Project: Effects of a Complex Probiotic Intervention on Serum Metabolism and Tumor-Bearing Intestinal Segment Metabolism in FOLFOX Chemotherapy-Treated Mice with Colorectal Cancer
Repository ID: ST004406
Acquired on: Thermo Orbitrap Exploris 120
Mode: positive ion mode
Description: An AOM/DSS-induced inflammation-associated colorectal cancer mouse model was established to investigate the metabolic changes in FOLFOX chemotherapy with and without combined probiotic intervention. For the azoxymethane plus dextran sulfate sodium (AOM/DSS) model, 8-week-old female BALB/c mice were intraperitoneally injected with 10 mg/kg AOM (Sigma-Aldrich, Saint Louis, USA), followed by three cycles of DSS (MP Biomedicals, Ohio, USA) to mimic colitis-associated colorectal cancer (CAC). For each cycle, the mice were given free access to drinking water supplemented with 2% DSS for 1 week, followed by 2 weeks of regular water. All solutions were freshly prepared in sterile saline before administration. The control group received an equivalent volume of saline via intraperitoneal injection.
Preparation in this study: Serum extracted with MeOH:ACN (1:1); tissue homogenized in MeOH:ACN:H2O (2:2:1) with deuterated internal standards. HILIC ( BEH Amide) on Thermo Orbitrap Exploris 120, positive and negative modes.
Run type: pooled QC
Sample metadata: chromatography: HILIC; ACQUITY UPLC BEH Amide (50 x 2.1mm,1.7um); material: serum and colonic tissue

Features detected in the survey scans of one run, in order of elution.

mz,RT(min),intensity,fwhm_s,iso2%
73.040,0.82,2.5e5,11,-
704.578,0.83,1.6e6,22,-
416.300,0.83,1.1e6,19,-
145.072,0.83,7.5e5,5,-
215.054,0.83,3.6e5,5,-
714.470,0.83,3.4e5,15,-
412.269,0.83,3.1e5,8,-
414.285,0.83,2.9e5,6,-
497.279,0.83,2.8e5,11,-
421.258,0.83,2.6e5,13,-
199.080,0.84,1.2e6,5,-
248.124,0.84,5.5e5,8,-
426.148,0.84,3.4e5,13,-
433.198,0.84,2.6e5,7,-
175.082,0.85,1.4e6,5,-
197.064,0.85,8.7e5,5,-
191.081,0.85,4.5e5,22,-
125.071,0.85,4.0e5,30,-
103.050,0.85,3.4e5,5,-
776.582,0.85,3.2e5,12,-
214.253,0.85,3.0e5,15,-
100.076,0.85,2.7e5,27,-
213.038,0.85,2.5e5,3,-
235.119,0.86,1.2e6,7,-
180.087,0.86,1.0e6,6,-
302.305,0.86,4.8e5,9,-
355.248,0.86,4.7e5,9,-
118.086,0.86,4.5e5,21,-
129.066,0.86,4.1e5,25,-
97.039,0.86,3.6e5,30,-
169.060,0.86,3.1e5,16,-
326.088,0.88,8.7e5,5,-
388.269,0.88,5.1e5,18,-
258.144,0.88,4.8e5,3,-
317.182,0.88,3.6e5,5,-
303.166,0.88,3.5e5,4,-
445.288,0.88,3.1e5,12,-
333.263,0.88,3.0e5,3,-
218.092,0.88,2.9e5,20,-
297.242,0.88,2.8e5,3,-
260.160,0.89,1.2e6,3,-
566.332,0.89,1.1e6,3,-
357.278,0.89,1.1e6,3,-
823.548,0.89,8.7e5,3,-
393.225,0.89,8.4e5,15,-
679.474,0.89,7.3e5,17,-
377.230,0.89,6.4e5,6,-
410.326,0.89,5.8e5,3,-
409.199,0.89,5.7e5,15,-
704.485,0.89,5.5e5,13,-
331.197,0.89,5.1e5,3,-
290.134,0.89,4.3e5,7,-
319.227,0.89,3.3e5,4,-
172.206,0.89,3.2e5,13,-
104.070,0.89,3.0e5,4,-
393.204,0.89,2.8e5,5,-
500.259,0.89,2.6e5,3,-
825.554,0.89,2.5e5,11,-
272.294,0.89,2.5e5,3,-
301.216,0.89,2.5e5,3,-
262.139,0.90,1.8e6,5,-
700.454,0.90,4.1e5,15,-
361.208,0.90,3.7e5,10,-
530.345,0.90,3.3e5,13,-
300.289,0.90,3.2e5,4,-
516.233,0.90,3.0e5,3,-
877.579,0.90,2.8e5,3,-
357.213,0.90,2.7e5,10,-
201.087,0.91,3.3e6,3,-
335.221,0.91,1.8e6,6,-
317.211,0.91,1.5e6,5,-
313.154,0.91,9.9e5,7,-
125.038,0.91,9.2e5,3,-
371.229,0.91,7.2e5,15,-
240.095,0.91,7.1e5,5,-
702.470,0.91,4.9e5,17,-
356.104,0.91,3.5e5,5,-
316.284,0.91,3.4e5,5,-
258.279,0.91,2.9e5,4,-
340.129,0.91,2.8e5,5,-
391.188,0.91,2.6e5,4,-
375.213,0.91,2.4e5,6,-
288.155,0.92,2.6e6,5,-
485.287,0.92,2.5e6,14,8
467.277,0.92,1.5e6,13,-
423.214,0.92,1.4e6,5,-
507.269,0.92,8.0e5,11,-
523.243,0.92,7.0e5,11,-
256.069,0.92,4.8e5,6,-
273.090,0.92,4.5e5,5,-
449.266,0.92,4.5e5,13,-
313.273,0.92,3.9e5,15,-
326.111,0.92,3.2e5,6,-
698.439,0.92,3.0e5,15,-
104.992,0.92,2.8e5,19,-
518.324,0.92,2.7e5,16,-
95.060,0.92,2.7e5,8,-
86.096,0.92,2.5e5,25,-
688.454,0.92,2.4e5,15,-
407.240,0.93,2.6e6,5,-
170.092,0.93,1.6e6,11,-
676.455,0.93,1.1e6,15,-
181.028,0.93,9.3e5,21,-
562.350,0.93,6.0e5,17,-
310.137,0.93,3.1e5,6,-
446.399,0.93,2.5e5,3,-
278.134,0.93,2.4e5,5,-
186.221,0.94,2.9e6,20,-
140.002,0.94,9.2e5,19,-
690.470,0.94,4.7e5,17,-
271.140,0.94,3.1e5,5,-
248.124,0.95,6.2e5,4,-
140.118,0.95,5.0e5,28,-
678.470,0.96,1.7e6,17,-
151.061,0.96,1.5e6,7,-
165.051,0.96,1.4e6,20,-
70.029,0.96,9.7e5,26,-
283.103,0.96,9.0e5,7,-
122.081,0.96,5.0e5,21,-
321.059,0.96,4.9e5,7,-
492.345,0.96,4.5e5,13,-
199.001,0.96,4.5e5,24,-
305.085,0.96,3.2e5,7,-
126.102,0.96,3.1e5,23,-
183.061,0.96,3.0e5,22,-
113.046,0.96,3.0e5,24,-
286.080,0.96,2.7e5,3,-
138.055,0.96,2.7e5,3,-
272.160,0.97,1.7e6,9,-
119.081,0.97,7.6e5,4,-
188.201,0.97,7.0e5,5,-
400.342,0.97,4.6e5,18,-
677.458,0.97,4.5e5,16,-
594.413,0.97,2.7e5,15,-
244.129,0.99,2.0e6,5,7
74.060,0.99,6.6e5,19,-
334.155,0.99,3.8e5,3,-
177.066,0.99,3.6e5,26,-
202.216,0.99,2.5e5,7,-
150.112,1.00,2.0e6,5,-
158.165,1.00,8.0e5,19,-
120.055,1.01,5.8e5,18,-
88.050,1.01,3.2e5,23,-
270.085,1.02,1.0e6,3,-
254.111,1.02,1.0e6,3,-
87.055,1.02,4.5e5,27,-
305.153,1.02,3.7e5,11,-
375.130,1.02,3.6e5,7,-
307.074,1.02,3.5e5,6,-
184.064,1.03,1.3e6,5,-
350.211,1.03,3.7e5,9,-
222.019,1.03,2.8e5,4,-
139.050,1.03,2.6e5,5,-
468.406,1.03,2.6e5,12,-
331.205,1.04,1.2e6,5,-
262.139,1.04,1.1e6,5,-
466.329,1.04,6.3e5,9,-
662.439,1.04,4.6e5,13,-
664.454,1.04,4.2e5,15,-
636.460,1.04,3.2e5,15,-
96.922,1.04,3.0e5,5,-
672.422,1.04,2.8e5,10,-
245.113,1.04,2.8e5,4,-
650.439,1.05,2.9e6,14,8
674.439,1.05,5.0e5,16,-
239.102,1.05,2.9e5,5,-
285.098,1.06,2.9e5,15,-
733.996,1.07,8.4e5,9,-
735.993,1.07,7.0e5,9,-
741.098,1.07,6.0e5,9,-
731.999,1.07,6.0e5,9,-
79.452,1.07,5.0e5,3,-
79.230,1.07,4.8e5,3,-
79.008,1.07,4.0e5,3,-
737.990,1.07,3.8e5,10,-
718.021,1.07,3.7e5,9,-
410.326,1.07,3.7e5,7,-
730.002,1.07,3.7e5,7,-
716.024,1.07,3.1e5,9,-
737.104,1.07,3.0e5,8,-
720.018,1.07,2.8e5,11,-
745.092,1.07,2.7e5,9,-
326.215,1.07,2.4e5,10,-
743.095,1.09,5.0e5,9,-
739.101,1.09,4.9e5,9,-
204.097,1.09,3.6e5,4,-
267.058,1.09,3.0e5,5,-
262.103,1.10,4.6e5,5,-
285.047,1.11,2.6e6,6,-
177.043,1.11,2.4e6,11,-
113.034,1.11,2.3e6,5,-
245.076,1.11,2.0e6,5,-
236.112,1.11,1.9e6,7,-
336.053,1.11,1.9e6,11,-
204.086,1.11,1.6e6,7,-
283.050,1.11,1.5e6,7,-
721.054,1.11,1.2e6,9,-
658.066,1.11,6.9e5,5,-
448.050,1.11,6.2e5,12,-
497.059,1.11,6.1e5,7,-
656.069,1.11,3.8e5,6,-
442.059,1.11,3.1e5,7,-
344.041,1.11,3.1e5,8,-
503.051,1.11,3.0e5,6,-
338.050,1.12,3.7e6,10,-
340.047,1.12,3.0e6,11,-
707.075,1.12,2.1e6,11,-
287.044,1.12,1.6e6,6,-
342.044,1.12,1.2e6,9,-
79.230,1.12,9.4e5,7,-
86.060,1.12,8.8e5,32,-
444.056,1.12,8.4e5,9,108
499.056,1.12,8.1e5,7,-
79.008,1.12,8.1e5,7,-
79.452,1.12,7.5e5,7,-
660.063,1.12,7.0e5,6,-
501.054,1.12,6.3e5,7,-
393.050,1.12,5.5e5,7,-
289.041,1.12,5.4e5,6,-
554.056,1.12,5.1e5,7,-
186.076,1.12,4.8e5,9,-
551.061,1.12,4.0e5,6,-
78.786,1.12,4.0e5,9,-
79.674,1.12,3.9e5,8,-
286.103,1.12,3.6e5,6,-
550.062,1.12,3.1e5,7,-
154.061,1.12,2.8e5,5,-
723.052,1.12,2.8e5,10,-
389.056,1.12,2.4e5,9,-
391.053,1.13,6.3e5,6,-
607.059,1.13,4.5e5,6,56
662.060,1.13,4.4e5,6,-
605.062,1.13,4.3e5,6,-
222.097,1.13,4.2e5,9,-
395.047,1.13,2.7e5,6,-
664.057,1.13,2.4e5,6,-
232.043,1.13,2.4e5,7,-
257.113,1.17,4.6e5,5,-
210.134,1.19,1.3e6,8,-
1194.089,1.19,1.0e6,11,-
566.381,1.19,2.7e5,15,-
596.334,1.19,2.5e5,11,-
529.338,1.20,2.6e6,5,6
636.423,1.20,7.1e5,9,-
648.423,1.20,5.4e5,9,-
181.009,1.20,4.5e5,6,-
551.320,1.20,3.9e5,5,-
634.407,1.20,3.9e5,15,-
466.389,1.20,3.6e5,7,-
361.991,1.20,3.6e5,5,-
244.079,1.20,3.4e5,11,-
260.053,1.20,3.2e5,5,-
212.957,1.20,2.4e5,6,-
1192.092,1.21,8.0e5,11,-
115.063,1.21,6.1e5,6,-
652.337,1.21,4.9e5,5,-
178.072,1.21,3.8e5,8,-
821.069,1.21,2.5e5,14,-
119.035,1.22,1.7e6,9,-
311.040,1.22,9.3e5,6,-
154.072,1.22,5.7e5,6,-
227.125,1.22,5.1e5,4,-
552.269,1.22,3.6e5,5,-
832.581,1.22,3.2e5,7,-
200.078,1.22,3.0e5,6,-
251.101,1.22,2.7e5,4,-
540.446,1.22,2.6e5,66,-
175.999,1.22,2.5e5,5,-
183.107,1.23,8.8e5,8,-
110.035,1.23,4.8e5,7,-
196.984,1.23,4.1e5,7,-
160.061,1.23,4.0e5,7,-
496.420,1.23,2.6e5,64,-
505.037,1.23,2.6e5,4,-
243.944,1.23,2.6e5,9,-
409.123,1.23,2.5e5,4,-
404.142,1.24,3.0e6,5,-
572.334,1.24,1.4e6,14,-
1198.082,1.24,6.5e5,9,-
248.124,1.25,8.8e5,5,-
1196.085,1.25,7.8e5,10,-
1190.094,1.25,5.0e5,10,-
876.069,1.25,4.0e5,6,-
227.970,1.25,3.5e5,9,-
137.068,1.26,3.5e5,5,-
286.080,1.27,4.2e5,5,-
180.032,1.32,2.2e6,3,-
179.040,1.33,3.4e6,3,-
181.037,1.33,1.2e6,3,-
335.221,1.33,3.9e5,11,-
289.041,1.33,3.9e5,5,-
337.237,1.33,2.9e5,4,-
331.205,1.34,1.9e6,3,-
733.996,1.34,9.5e5,3,-
731.999,1.34,6.8e5,3,-
550.350,1.34,6.5e5,13,-
258.108,1.34,6.3e5,9,-
735.993,1.34,6.1e5,3,-
741.098,1.34,6.0e5,3,-
743.095,1.34,5.6e5,3,-
739.101,1.34,5.6e5,3,-
737.990,1.34,4.3e5,3,-
718.021,1.34,3.9e5,3,-
720.021,1.34,3.9e5,3,-
415.208,1.34,3.9e5,4,-
220.096,1.34,3.8e5,3,-
156.984,1.34,3.7e5,18,-
716.024,1.34,3.3e5,3,-
143.082,1.34,2.9e5,5,-
526.431,1.34,2.8e5,71,-
737.103,1.34,2.8e5,3,-
394.147,1.34,2.6e5,4,-
745.092,1.34,2.6e5,3,-
139.050,1.35,2.0e6,5,-
482.421,1.35,1.7e6,6,-
558.319,1.35,1.3e6,5,-
552.269,1.35,1.2e6,8,-
568.243,1.35,9.6e5,7,-
162.066,1.35,9.3e5,23,-
297.126,1.35,9.2e5,3,-
240.232,1.35,9.0e5,6,-
504.405,1.35,7.3e5,11,-
241.129,1.35,7.0e5,7,-
120.055,1.35,6.2e5,23,-
556.302,1.35,5.9e5,6,-
576.269,1.35,5.6e5,6,-
548.334,1.35,5.5e5,9,-
592.243,1.35,4.0e5,6,-
218.113,1.35,4.0e5,7,-
181.009,1.35,3.8e5,8,-
311.040,1.35,3.8e5,4,-
196.983,1.35,3.4e5,9,-
256.069,1.35,3.3e5,4,-
286.080,1.35,3.2e5,8,-
240.095,1.35,2.7e5,7,-
183.101,1.35,2.6e5,8,-
128.143,1.36,5.9e5,7,-
674.319,1.36,5.3e5,4,-
121.039,1.36,4.2e5,5,-
170.092,1.36,3.8e5,14,-
652.337,1.37,3.1e6,4,9
258.144,1.37,2.2e6,9,-
480.404,1.37,1.8e6,8,-
516.299,1.37,1.5e6,5,-
480.277,1.37,1.3e6,4,-
538.281,1.37,1.3e6,4,-
472.342,1.37,1.3e6,9,-
554.255,1.37,1.3e6,4,-
561.357,1.37,1.1e6,4,-
498.288,1.37,8.9e5,4,-
620.392,1.37,5.9e5,12,-
352.165,1.37,4.8e5,5,-
341.243,1.37,2.8e5,5,-
576.237,1.37,2.7e5,4,-
456.405,1.39,3.3e6,9,6
476.373,1.39,3.2e6,9,-
524.335,1.39,5.2e5,9,-
416.300,1.39,5.0e5,6,-
87.055,1.39,4.6e5,24,-
750.542,1.39,4.3e5,17,-
602.272,1.39,4.1e5,10,-
478.389,1.40,9.6e5,9,-
440.373,1.40,9.6e5,11,-
514.283,1.40,6.5e5,5,-
330.111,1.40,4.5e5,4,-
650.322,1.40,4.4e5,5,-
90.091,1.40,3.6e5,31,-
253.093,1.40,3.5e5,7,-
553.273,1.40,3.5e5,7,-
227.139,1.40,3.4e5,7,-
226.082,1.41,2.8e6,6,-
508.303,1.41,2.3e6,9,6
531.310,1.41,1.8e6,5,-
362.121,1.41,6.5e5,5,-
296.100,1.41,5.6e5,9,-
264.038,1.41,3.9e5,7,-
302.088,1.41,3.9e5,20,-
536.265,1.41,3.9e5,5,-
162.058,1.41,3.6e5,4,-
552.239,1.41,3.3e5,5,-
563.265,1.41,2.8e5,5,-
291.049,1.42,1.4e6,6,-
70.029,1.42,7.0e5,30,-
257.124,1.42,6.5e5,7,-
442.389,1.42,6.2e5,10,-
275.075,1.42,6.2e5,7,-
474.358,1.42,5.5e5,11,-
393.224,1.42,4.0e5,9,-
128.082,1.42,3.3e5,33,-
80.948,1.42,3.2e5,15,-
280.127,1.42,3.2e5,9,-
127.123,1.42,2.8e5,22,-
546.259,1.42,2.6e5,7,-
272.100,1.42,2.6e5,13,-
269.094,1.42,2.4e5,10,-
83.060,1.43,2.4e6,30,-
724.527,1.43,6.3e5,17,22
409.198,1.43,4.6e5,9,-
438.358,1.43,3.0e5,11,-
528.270,1.43,2.7e5,11,-
